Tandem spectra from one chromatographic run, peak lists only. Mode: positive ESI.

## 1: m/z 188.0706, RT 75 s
{89.0416, 100}  {65.0406, 95}  {115.0564, 70}  {63.0245, 63}  {51.0243, 36}
{90.0476, 34}  {91.0566, 31}  {66.0428, 14}  {52.0253, 12}  {78.0476, 11}

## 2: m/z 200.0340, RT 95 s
{63.0253, 100}  {89.0419, 78}  {100.0203, 51}  {51.0250, 48}  {75.0246, 38}
{62.0177, 21}  {76.0200, 17}  {73.0079, 16}  {65.0404, 16}  {90.0461, 14}

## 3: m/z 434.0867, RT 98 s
{204.0336, 100}  {216.0317, 89}  {260.0091, 80}  {55.0049, 69}  {77.0206, 65}
{232.0248, 57}  {217.0342, 48}  {128.0306, 34}  {70.0504, 33}  {205.0416, 31}

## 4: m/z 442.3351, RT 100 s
{59.0428, 100}  {60.0463, 19}  {143.0572, 16}  {154.0489, 11}  {130.0491, 10}
{315.0681, 7}  {93.0581, 6}  {92.0462, 6}  {77.0275, 6}  {101.0258, 6}

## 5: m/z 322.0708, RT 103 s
{77.0297, 100}  {51.0171, 74}  {116.0361, 55}  {89.0286, 45}  {101.0276, 42}
{165.0509, 38}  {151.0270, 26}  {128.0356, 26}  {167.0368, 25}  {75.0139, 23}

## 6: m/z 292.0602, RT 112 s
{77.0294, 100}  {89.0288, 28}  {51.0173, 27}  {105.0212, 21}  {190.0424, 13}
{165.0501, 12}  {63.0150, 11}  {164.0425, 10}  {163.0374, 9}  {152.0445, 9}

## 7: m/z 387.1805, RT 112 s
{105.0575, 100}  {77.0294, 42}  {79.0448, 38}  {103.0411, 22}  {78.0310, 9}
{51.0168, 8}  {106.0596, 8}  {91.0440, 5}  {105.1456, 3}  {80.0465, 3}

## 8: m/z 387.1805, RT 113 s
{105.0583, 100}  {77.0299, 51}  {79.0454, 39}  {103.0424, 26}  {106.0604, 12}
{91.0434, 7}  {92.0483, 3}  {78.0329, 3}  {155.0671, 3}  {184.0519, 3}

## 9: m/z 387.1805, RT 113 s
{105.0579, 100}  {79.0453, 63}  {77.0301, 51}  {103.0419, 18}  {80.0487, 8}
{51.0167, 6}  {106.0597, 5}  {78.0350, 5}  {93.0602, 4}  {91.0426, 3}

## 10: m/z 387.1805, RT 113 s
{105.0570, 100}  {77.0292, 82}  {79.0445, 53}  {103.0429, 31}  {106.0598, 13}
{91.0428, 13}  {65.0313, 9}  {51.0169, 8}  {102.0328, 8}  {200.0374, 6}

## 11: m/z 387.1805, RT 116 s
{105.0582, 100}  {77.0297, 52}  {79.0452, 36}  {103.0418, 15}  {106.0602, 7}
{91.0425, 7}  {51.0164, 4}  {53.0323, 4}  {80.0478, 4}  {78.0337, 3}

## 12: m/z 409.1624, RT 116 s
{165.0536, 100}  {93.0570, 55}  {83.0380, 46}  {145.0562, 29}  {167.0384, 27}
{143.0559, 26}  {197.0883, 19}  {91.0428, 19}  {192.0292, 18}  {79.0451, 18}

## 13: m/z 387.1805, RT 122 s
{105.0701, 100}  {77.0376, 49}  {79.0531, 39}  {103.0533, 24}  {91.0523, 10}
{69.0314, 9}  {106.0720, 8}  {78.0426, 4}  {231.0578, 4}  {55.0532, 3}

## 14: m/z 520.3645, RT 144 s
{158.9794, 100}  {130.9955, 61}  {57.0462, 42}  {103.0125, 39}  {70.0367, 35}
{88.0393, 31}  {159.9812, 17}  {71.0552, 10}  {106.0424, 7}  {58.0410, 6}

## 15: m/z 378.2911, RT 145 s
{167.0052, 100}  {184.0258, 65}  {168.0111, 40}  {55.0322, 34}  {93.0189, 23}
{107.0168, 22}  {195.0153, 16}  {183.0164, 9}  {185.0276, 9}  {118.0034, 7}

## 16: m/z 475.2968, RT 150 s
{57.0798, 100}  {77.0517, 56}  {58.0827, 19}  {175.0448, 16}  {91.0691, 15}
{153.0959, 12}  {251.0871, 11}  {147.1408, 11}  {152.0862, 10}  {95.0633, 9}

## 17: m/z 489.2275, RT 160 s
{105.0691, 100}  {79.0544, 19}  {77.0381, 13}  {106.0725, 8}  {103.0556, 6}
{119.0483, 5}  {91.0545, 5}  {55.0154, 4}  {53.0361, 4}  {67.0536, 4}

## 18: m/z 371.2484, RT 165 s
{339.1856, 100}  {340.1874, 25}  {157.0867, 13}  {184.1129, 13}  {182.0945, 12}
{158.0954, 9}  {341.1873, 5}  {325.1682, 5}  {185.1187, 3}  {156.0826, 3}

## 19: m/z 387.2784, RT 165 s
{198.1263, 100}  {184.1106, 96}  {340.1866, 59}  {157.0880, 57}  {341.1983, 46}
{199.1313, 26}  {339.1818, 25}  {299.1514, 20}  {355.2139, 18}  {185.1134, 18}

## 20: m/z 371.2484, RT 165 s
{339.1841, 100}  {340.1883, 32}  {325.1685, 15}  {157.0870, 14}  {184.1102, 11}
{182.0971, 7}  {158.0925, 6}  {341.1891, 6}  {168.0790, 4}  {323.1489, 4}

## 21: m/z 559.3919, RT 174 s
{198.1266, 100}  {371.2475, 91}  {514.3168, 60}  {199.1329, 56}  {515.3220, 48}
{357.2293, 43}  {356.2188, 41}  {372.2491, 39}  {528.3345, 31}  {499.2950, 28}

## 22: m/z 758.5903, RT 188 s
{236.2154, 100}  {57.0500, 100}  {58.0819, 58}  {113.0910, 52}  {59.0895, 32}
{85.0516, 25}  {70.0858, 24}  {67.0729, 21}  {81.0927, 21}  {237.2168, 14}

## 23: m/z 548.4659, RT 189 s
{219.2339, 100}  {57.0858, 91}  {203.1975, 74}  {88.0996, 51}  {70.0837, 25}
{204.1995, 18}  {71.1047, 17}  {220.2406, 14}  {252.0911, 12}  {133.1372, 11}

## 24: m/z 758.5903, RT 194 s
{236.2170, 100}  {57.0495, 91}  {58.0813, 50}  {70.0847, 47}  {85.0518, 34}
{59.0900, 31}  {113.0921, 29}  {67.0735, 27}  {95.1123, 25}  {87.0683, 18}

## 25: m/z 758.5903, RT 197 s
{57.0493, 100}  {236.2159, 65}  {70.0854, 39}  {85.0514, 30}  {71.0696, 26}
{59.0875, 22}  {144.1407, 19}  {58.0812, 18}  {113.0907, 15}  {55.0691, 12}

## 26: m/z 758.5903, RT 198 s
{236.2162, 100}  {57.0498, 100}  {113.0926, 52}  {58.0817, 37}  {144.1418, 36}
{81.0922, 27}  {71.0679, 25}  {70.0836, 21}  {67.0727, 16}  {162.1590, 15}

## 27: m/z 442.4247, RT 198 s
{57.0857, 100}  {70.0856, 28}  {88.0990, 16}  {81.0920, 15}  {71.1054, 11}
{95.1141, 9}  {72.1070, 7}  {55.0681, 5}  {102.1213, 5}  {190.1659, 5}

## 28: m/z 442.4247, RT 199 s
{57.0856, 100}  {88.0989, 20}  {70.0844, 19}  {71.1052, 11}  {102.1150, 8}
{95.1129, 7}  {81.0926, 6}  {55.0703, 5}  {96.1106, 5}  {152.1694, 4}

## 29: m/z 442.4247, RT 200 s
{57.0860, 100}  {70.0848, 74}  {71.1052, 63}  {88.1014, 32}  {55.0689, 22}
{95.1141, 16}  {67.0727, 11}  {71.0875, 11}  {185.1593, 11}  {89.1068, 11}

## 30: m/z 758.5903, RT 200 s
{57.0494, 100}  {236.2178, 80}  {70.0854, 76}  {58.0813, 70}  {113.0910, 62}
{85.0531, 36}  {67.0725, 26}  {59.0900, 21}  {71.0701, 16}  {55.0690, 15}

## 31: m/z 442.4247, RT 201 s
{57.0853, 100}  {58.0890, 27}  {88.0999, 26}  {71.0890, 21}  {58.0814, 19}
{71.1057, 19}  {70.0833, 17}  {95.1135, 15}  {67.0711, 11}  {333.7863, 9}

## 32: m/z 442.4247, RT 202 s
{57.0857, 100}  {70.0841, 39}  {55.0694, 31}  {69.0884, 27}  {71.1056, 26}
{73.0472, 13}  {67.0707, 12}  {95.1094, 11}  {88.0989, 11}  {201.2244, 10}

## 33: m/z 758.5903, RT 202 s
{57.0499, 100}  {236.2151, 76}  {85.0511, 35}  {113.0902, 35}  {70.0840, 35}
{59.0897, 26}  {71.0697, 21}  {84.1041, 19}  {58.0816, 19}  {126.1266, 13}

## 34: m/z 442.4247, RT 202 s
{57.0860, 100}  {70.0847, 51}  {88.1008, 23}  {73.0481, 20}  {73.0663, 14}
{81.0919, 12}  {230.2561, 11}  {96.1187, 8}  {67.0752, 7}  {74.0797, 7}

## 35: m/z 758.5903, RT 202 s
{57.0500, 100}  {236.2164, 68}  {70.0853, 34}  {58.0809, 34}  {113.0915, 26}
{144.1425, 17}  {55.0711, 12}  {126.1244, 11}  {95.1107, 8}  {85.0527, 8}

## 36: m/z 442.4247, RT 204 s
{57.0860, 100}  {70.0842, 29}  {71.1056, 14}  {88.1006, 13}  {102.1194, 9}
{95.1120, 9}  {71.0876, 9}  {106.1159, 8}  {84.1094, 7}  {57.0475, 6}

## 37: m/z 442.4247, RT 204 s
{57.0863, 100}  {70.0842, 94}  {55.0685, 49}  {71.1058, 33}  {88.1009, 20}
{95.1123, 20}  {58.0781, 19}  {69.0899, 18}  {79.0741, 15}  {67.0712, 14}

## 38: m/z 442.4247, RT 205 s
{57.0858, 100}  {70.0835, 60}  {71.1058, 48}  {73.0489, 23}  {102.1182, 17}
{74.0818, 16}  {58.0805, 15}  {140.0856, 11}  {81.0938, 10}  {227.9645, 9}

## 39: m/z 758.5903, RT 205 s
{57.0494, 100}  {236.2152, 85}  {58.0812, 56}  {70.0854, 41}  {71.0680, 30}
{67.0729, 29}  {86.1194, 21}  {84.1026, 20}  {113.0923, 15}  {87.0700, 15}

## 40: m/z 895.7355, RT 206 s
{81.0944, 100}  {57.0859, 83}  {83.1086, 81}  {95.1126, 75}  {67.0733, 54}
{69.0906, 48}  {97.1294, 32}  {55.0690, 31}  {93.0980, 29}  {57.0483, 27}

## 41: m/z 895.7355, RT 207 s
{67.0733, 100}  {57.0857, 96}  {81.0926, 86}  {69.0894, 70}  {71.1053, 69}
{55.0700, 62}  {95.1130, 53}  {83.1084, 41}  {109.1318, 41}  {135.1540, 39}

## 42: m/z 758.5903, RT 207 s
{57.0494, 100}  {236.2133, 84}  {70.0855, 40}  {58.0809, 35}  {69.0892, 31}
{113.0917, 30}  {59.0885, 26}  {85.0508, 23}  {95.1100, 17}  {126.1260, 17}

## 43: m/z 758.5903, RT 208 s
{57.0493, 100}  {236.2157, 74}  {113.0908, 39}  {85.0516, 39}  {70.0839, 33}
{58.0815, 21}  {86.1202, 17}  {59.0876, 17}  {67.0725, 15}  {745.1862, 14}

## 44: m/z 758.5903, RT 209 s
{57.0492, 100}  {113.0923, 48}  {236.2138, 46}  {58.0808, 24}  {70.0837, 18}
{71.0685, 15}  {85.0506, 14}  {69.0892, 13}  {59.0897, 11}  {95.1121, 11}

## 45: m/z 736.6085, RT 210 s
{236.2159, 100}  {58.0812, 42}  {59.0895, 27}  {57.0860, 17}  {237.2169, 11}
{95.1118, 9}  {162.1569, 7}  {81.0919, 7}  {57.0496, 7}  {144.1443, 5}

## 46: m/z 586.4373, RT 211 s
{57.0861, 100}  {250.1335, 65}  {306.2112, 38}  {170.0832, 19}  {156.0645, 15}
{147.1588, 14}  {251.1331, 13}  {174.0806, 10}  {58.0898, 9}  {91.0798, 8}

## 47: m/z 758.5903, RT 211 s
{57.0496, 100}  {236.2146, 63}  {113.0926, 53}  {58.0818, 29}  {70.0846, 24}
{75.0644, 13}  {59.0889, 13}  {55.0322, 13}  {71.0694, 11}  {162.1572, 11}

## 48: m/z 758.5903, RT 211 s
{57.0495, 100}  {113.0906, 73}  {236.2143, 71}  {58.0813, 25}  {70.0846, 22}
{85.0529, 21}  {57.0849, 15}  {95.1110, 15}  {71.0687, 14}  {86.1190, 13}

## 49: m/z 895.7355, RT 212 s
{57.0860, 100}  {69.0891, 96}  {83.1077, 86}  {81.0915, 74}  {95.1114, 65}
{55.0685, 61}  {67.0734, 48}  {109.1320, 46}  {135.1534, 42}  {97.0938, 41}

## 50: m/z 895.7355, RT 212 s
{95.1114, 100}  {67.0733, 100}  {81.0921, 95}  {57.0859, 89}  {109.1317, 81}
{69.0882, 71}  {83.1074, 60}  {55.0704, 59}  {121.1342, 52}  {93.0943, 51}

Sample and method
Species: Antarctic bacteria
Acquired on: Agilent QTOF
Medium: YES
Dataset: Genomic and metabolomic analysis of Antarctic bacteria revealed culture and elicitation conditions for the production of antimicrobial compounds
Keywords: Metabolome, Antarctic, Bacteria
